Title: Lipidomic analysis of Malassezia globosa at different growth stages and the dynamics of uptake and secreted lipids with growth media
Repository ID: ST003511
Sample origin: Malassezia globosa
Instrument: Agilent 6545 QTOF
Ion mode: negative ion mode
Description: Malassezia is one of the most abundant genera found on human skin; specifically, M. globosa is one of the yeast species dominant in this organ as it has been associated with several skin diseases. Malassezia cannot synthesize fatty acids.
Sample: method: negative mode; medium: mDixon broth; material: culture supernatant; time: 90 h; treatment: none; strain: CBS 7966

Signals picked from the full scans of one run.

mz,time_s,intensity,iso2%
469.294,82,1.0e3,-
517.291,83,1.4e3,-
213.150,83,1.3e3,-
395.245,83,1.1e3,-
195.140,83,1.1e3,-
881.629,83,1.0e3,-
698.469,83,1.0e3,-
532.237,83,9.4e2,-
758.505,83,1.7e3,28
744.489,83,1.5e3,-
572.328,83,1.3e3,33
500.301,83,1.2e3,-
433.279,83,1.1e3,-
433.261,83,1.4e3,-
239.129,84,1.9e3,-
481.282,84,1.4e3,-
595.153,84,1.1e3,-
493.318,85,1.9e3,-
157.871,85,1.3e3,-
449.292,85,9.3e2,-
155.874,86,1.1e3,-
271.192,87,1.1e3,-
171.831,87,1.0e3,-
490.354,87,9.9e2,-
426.265,87,1.8e3,-
389.272,88,1.9e3,-
146.965,88,9.3e2,-
354.267,89,9.5e2,-
982.989,90,2.0e3,-
202.019,90,1.4e3,-
287.224,92,1.7e3,-
576.289,92,1.2e3,-
769.490,92,1.1e3,-
334.212,92,1.1e3,-
592.299,92,1.1e3,-
805.514,92,1.1e3,-
525.290,92,2.2e3,-
121.030,92,1.8e3,-
266.169,92,1.8e3,-
968.564,92,1.7e3,-
363.048,92,1.6e3,-
745.440,92,1.6e3,-
832.543,92,1.2e3,-
233.155,92,1.2e3,-
593.297,92,1.2e3,-
900.560,92,1.2e3,-
729.462,92,1.1e3,-
954.611,92,1.0e3,-
577.284,92,1.0e3,-
558.320,92,9.3e2,-
503.264,93,2.5e3,-
448.308,93,2.3e3,-
333.208,93,2.3e3,-
950.598,93,2.2e3,-
606.329,93,2.1e3,29
969.559,93,1.8e3,-
575.292,93,1.7e3,-
933.480,93,1.5e3,58
538.353,93,1.4e3,-
528.312,93,1.2e3,-
915.567,93,1.2e3,-
535.201,93,1.2e3,-
571.291,93,1.2e3,-
266.182,93,9.5e2,-
309.175,93,2.0e3,-
1345.788,93,1.9e3,-
132.013,93,1.8e3,-
337.206,93,1.8e3,-
127.113,93,1.5e3,-
381.232,93,1.2e3,-
879.546,93,1.2e3,-
711.456,93,1.1e3,-
966.568,93,1.0e3,-
508.329,93,1.0e3,-
939.550,93,9.9e2,-
533.175,93,2.4e3,98
522.294,93,2.4e3,-
548.291,93,1.7e3,-
507.280,93,1.7e3,-
515.261,93,1.6e3,-
818.527,93,1.6e3,-
375.044,93,1.4e3,-
804.512,93,1.4e3,-
425.258,93,1.2e3,-
147.010,93,1.1e3,-
444.276,93,9.7e2,-
1384.833,93,9.7e2,-
478.287,94,2.4e3,-
967.562,94,1.3e3,-
520.253,94,1.2e3,-
594.294,94,1.0e3,-
521.330,94,1.0e3,-
1351.804,94,9.5e2,-
595.286,94,9.2e2,-
521.294,94,2.2e3,-
353.201,94,1.5e3,-
593.291,94,1.3e3,-
264.966,94,1.1e3,-
275.169,94,1.1e3,-
542.280,94,1.8e3,-
571.141,94,1.1e3,-
157.015,94,1.1e3,-
377.270,95,1.5e3,-
122.036,95,9.5e2,-
157.872,95,1.2e3,-
598.115,95,1.2e3,-
596.119,96,1.2e3,-
109.041,96,1.6e3,-
447.313,97,1.0e3,-
155.874,97,1.3e3,-
450.295,97,9.2e2,-
449.292,98,2.6e3,-
311.224,98,1.8e3,-
129.021,98,1.0e3,-
167.836,98,1.8e3,-
202.019,99,1.5e3,-
450.330,100,1.5e3,-
983.990,100,9.4e2,-
249.021,100,1.0e3,-
221.800,100,1.4e3,-
221.024,100,1.0e3,-
114.936,101,1.1e3,-
172.831,102,2.2e3,-
1053.869,102,1.0e3,-
177.018,102,1.2e3,-
171.831,102,1.3e3,-
168.836,103,1.9e3,-
223.798,104,1.8e3,-
176.020,104,9.7e2,-
419.281,105,1.2e3,-
504.371,105,1.0e3,-
104.021,105,9.8e2,-
356.282,105,1.4e3,-
175.022,105,1.1e3,-
465.286,106,1.7e3,-
174.828,106,1.1e3,-
106.041,106,9.6e2,-
497.313,106,1.8e3,-
180.923,106,1.0e3,-
169.834,107,2.1e3,-
116.026,107,1.7e3,-
220.027,108,1.1e3,-
225.796,108,1.4e3,-
982.991,109,2.6e3,-
146.965,109,1.5e3,-
219.029,109,1.0e3,-
204.017,110,2.2e3,-
805.559,112,2.4e3,25
293.179,112,1.3e3,-
478.304,112,1.2e3,-
436.297,112,1.1e3,-
115.920,112,9.3e2,-
427.263,112,2.0e3,48
479.302,112,1.8e3,-
305.105,112,1.5e3,-
265.148,112,1.4e3,-
480.304,112,1.0e3,-
593.295,112,9.2e2,-
229.181,112,2.0e3,-
315.255,112,1.8e3,-
369.266,112,1.1e3,-
827.588,112,1.1e3,-
421.228,112,9.5e2,-
481.299,113,1.9e3,-
107.025,113,1.4e3,-
812.577,113,1.2e3,-
139.007,113,9.8e2,-
449.328,113,2.0e3,-
450.332,113,1.0e3,-
811.575,113,1.1e3,-
343.249,114,1.0e3,-
509.295,114,1.2e3,-
105.017,114,1.0e3,-
132.021,114,9.4e2,-
447.313,116,2.3e3,-
982.990,116,2.2e3,-
176.020,116,1.1e3,-
169.834,117,2.0e3,-
202.019,117,1.1e3,-
132.013,119,1.6e3,-
225.795,119,1.0e3,-
476.264,120,1.9e3,-
449.245,120,1.8e3,-
549.286,121,1.1e3,-
472.274,121,1.0e3,-
852.570,121,2.5e3,-
303.201,121,2.4e3,-
327.184,121,2.2e3,-
1213.818,121,1.9e3,-
321.211,121,1.9e3,-
1219.834,121,1.7e3,-
1252.865,121,1.7e3,-
881.578,121,1.6e3,-
880.582,121,1.4e3,-
473.267,121,1.3e3,-
1628.092,121,1.2e3,-
514.328,121,1.2e3,-
441.255,121,1.2e3,-
554.301,121,1.0e3,-
497.293,121,1.0e3,-
705.533,121,9.4e2,-
1236.812,121,9.2e2,-
491.184,121,1.7e3,-
397.227,121,1.6e3,-
529.304,121,1.4e3,-
831.558,121,1.3e3,-
480.281,121,1.1e3,-
576.303,121,1.1e3,-
841.619,121,1.0e3,-
104.997,121,1.0e3,-
1182.861,122,2.5e3,-
478.304,122,2.4e3,-
504.300,122,2.4e3,-
533.292,122,2.3e3,-
577.304,122,1.6e3,-
850.573,122,1.5e3,-
879.581,122,1.3e3,-
854.583,122,1.3e3,-
388.524,122,1.2e3,-
525.287,122,1.9e3,-
542.297,122,1.6e3,-
532.296,122,1.5e3,-
491.211,122,1.4e3,-
1209.857,122,1.3e3,40
425.259,122,1.3e3,-
849.569,122,1.3e3,-
835.573,122,1.2e3,56
405.277,122,1.2e3,-
1245.831,122,9.6e2,-
451.290,122,9.5e2,-
381.233,122,2.4e3,-
851.569,122,2.2e3,-
826.590,122,2.1e3,-
1253.864,122,2.0e3,38
580.301,122,1.8e3,-
1214.822,122,1.7e3,-
448.308,122,1.5e3,-
549.303,122,1.4e3,-
477.305,122,1.4e3,-
511.297,122,1.4e3,-
548.309,122,1.1e3,-
490.309,122,1.1e3,-
422.230,122,1.1e3,-
1224.854,122,1.0e3,-
275.169,123,2.4e3,-
459.274,123,2.3e3,-
555.298,123,1.5e3,-
266.152,123,1.5e3,-
477.286,123,1.4e3,-
1220.838,123,1.4e3,-
689.447,123,1.3e3,-
525.153,123,1.2e3,-
541.299,123,1.1e3,-
395.297,123,1.1e3,-
368.245,123,1.0e3,-
531.301,123,1.0e3,-
480.219,123,1.0e3,-
878.582,123,9.9e2,-
457.274,123,2.1e3,-
822.537,123,1.9e3,-
313.167,123,1.9e3,-
527.299,123,1.7e3,-
462.292,123,1.5e3,-
381.249,123,1.0e3,-
1629.095,123,9.9e2,-
341.199,123,1.5e3,-
338.210,123,1.3e3,-
239.096,123,1.2e3,-
369.266,123,1.1e3,-
593.296,123,1.1e3,-
515.306,123,1.0e3,-
526.301,124,1.3e3,-
527.151,124,1.2e3,-
476.263,124,1.5e3,-
460.277,124,9.6e2,-
772.485,124,9.4e2,-
218.931,125,1.0e3,-
343.286,125,1.8e3,-
496.285,125,1.4e3,-
574.301,125,1.4e3,-
523.304,125,2.1e3,-
506.293,125,1.0e3,-
284.267,125,9.4e2,-
109.041,126,1.8e3,-
524.306,126,1.3e3,-
493.294,126,9.6e2,-
431.302,127,2.2e3,-
316.259,127,1.1e3,-
114.936,128,9.8e2,-
174.828,130,1.4e3,-
447.313,130,1.7e3,-
105.017,131,9.4e2,-
1053.869,135,1.3e3,-
221.024,135,1.1e3,-
284.269,135,1.1e3,-
449.328,136,1.6e3,-
223.798,136,1.5e3,-
180.924,138,1.2e3,-
138.860,139,9.4e2,-
225.796,141,1.1e3,-
146.965,142,1.1e3,-
983.992,143,9.9e2,-
176.020,144,1.4e3,-
221.800,144,1.2e3,-
175.022,144,1.1e3,-
168.836,144,2.6e3,-
182.921,144,9.5e2,-
202.019,144,2.0e3,-
220.027,145,1.1e3,-
271.228,145,1.3e3,-
243.197,146,2.0e3,-
157.872,146,1.2e3,-
419.282,146,1.9e3,-
167.836,147,1.8e3,-
417.266,147,1.1e3,-
114.936,148,1.1e3,-
233.009,149,1.0e3,-
104.021,150,9.9e2,-
248.024,151,1.2e3,-
334.240,151,1.1e3,-
293.181,151,1.1e3,-
295.229,151,1.1e3,-
955.971,152,1.6e3,-
219.029,152,1.1e3,-
463.343,152,9.3e2,-
299.224,153,1.2e3,-
838.586,154,1.3e3,-
419.282,154,2.2e3,-
107.025,155,1.6e3,-
201.023,155,9.8e2,-
218.031,155,9.7e2,-
1055.867,156,1.3e3,-
163.909,157,9.2e2,-
129.021,157,1.1e3,-
163.908,159,9.5e2,-
298.239,160,1.1e3,-
220.027,160,1.2e3,-
243.197,161,1.6e3,-
109.041,161,1.9e3,-
299.223,162,9.6e2,-
249.021,162,1.2e3,-
179.014,162,9.6e2,-
360.256,163,1.6e3,-
854.580,163,2.0e3,19
298.240,163,1.9e3,-
201.023,163,1.0e3,-
116.025,163,1.5e3,-
174.025,163,1.1e3,-
169.833,164,2.6e3,-
161.004,164,1.1e3,-
264.967,167,1.1e3,-
248.024,167,1.0e3,-
476.339,168,9.3e2,-
171.831,169,1.7e3,-
247.025,169,9.2e2,-
177.017,169,1.2e3,-
146.965,170,1.1e3,-
140.026,170,9.4e2,-
447.277,170,1.4e3,-
493.283,171,1.0e3,-
122.036,171,9.9e2,-
464.292,172,2.2e3,-
533.286,172,1.8e3,-
462.293,172,1.5e3,-
487.269,172,1.3e3,-
580.123,172,2.1e3,88
293.178,172,1.5e3,-
265.148,172,1.3e3,-
532.298,172,1.1e3,-
561.288,172,1.0e3,-
297.154,172,9.9e2,-
533.275,172,2.2e3,-
326.188,172,1.7e3,-
421.228,172,1.7e3,-
130.996,172,1.6e3,-
107.025,172,1.6e3,-
865.566,172,1.4e3,49
482.278,172,1.3e3,-
506.299,172,1.2e3,-
299.242,172,1.1e3,-
718.529,172,1.1e3,-
577.301,172,1.1e3,96
499.266,172,1.1e3,-
218.930,172,9.5e2,-
477.240,172,9.4e2,-
384.255,173,2.6e3,-
297.245,173,2.3e3,-
507.296,173,2.1e3,54
861.551,173,1.5e3,-
534.291,173,1.4e3,-
119.025,173,1.3e3,-
269.213,173,1.2e3,-
385.258,173,1.3e3,-
535.290,173,1.3e3,-
139.007,173,1.1e3,-
560.292,173,9.3e2,-
155.874,173,1.6e3,-
247.023,175,1.0e3,-
1053.869,176,1.0e3,-
1055.870,178,1.1e3,-
